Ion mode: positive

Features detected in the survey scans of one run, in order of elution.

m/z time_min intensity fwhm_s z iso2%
139.018 21.55 2.5e6 3 1 2
139.988 21.55 2.0e6 8 1 62
167.013 21.55 1.9e6 4 1 -
111.020 21.55 1.6e6 4 - -
169.977 21.55 1.4e6 5 1 -
389.739 21.55 1.0e6 3 2 -
154.005 21.55 8.8e5 4 - -
376.731 21.55 7.8e5 3 2 -
113.964 21.55 6.4e5 3 - -
409.754 21.55 6.1e5 4 2 -
111.039 21.55 3.0e5 4 - -
740.523 21.57 2.3e6 6 1 8
780.554 21.57 1.9e6 6 1 10
714.507 21.57 1.7e6 6 1 8
110.020 21.57 1.3e6 4 1 50
182.985 21.57 1.0e6 11 1 40
632.392 21.57 5.1e5 6 1 -
672.424 21.57 4.9e5 6 1 -
738.507 21.57 3.5e5 6 1 5
154.990 21.59 2.0e6 9 1 4
143.040 21.59 3.8e5 4 - -
128.951 21.59 3.2e5 9 - -
169.977 21.60 1.5e6 8 1 -
110.020 21.60 1.1e6 6 1 -
158.003 21.60 3.0e5 5 1 -
158.003 21.66 3.1e5 8 1 -
113.964 21.74 4.2e5 12 - -
110.020 21.75 4.3e5 15 - -
182.985 21.77 3.8e5 11 - -
154.990 21.79 7.7e5 7 - -
143.040 21.85 8.3e5 16 - -
154.990 21.85 5.9e5 6 - -
169.977 21.85 4.7e5 5 - -
143.040 21.89 8.0e5 5 - -
154.990 21.99 4.8e5 10 - -
143.039 22.22 5.8e5 24 - -
154.990 22.24 3.5e5 15 - -
127.039 22.85 3.0e5 8 - -
127.039 23.00 3.0e5 5 - -
127.039 23.04 3.1e5 17 - -
127.039 23.25 3.1e5 14 - -
127.039 23.50 3.2e5 10 - -
127.039 23.61 3.2e5 8 - -
127.039 23.82 3.1e5 17 - -
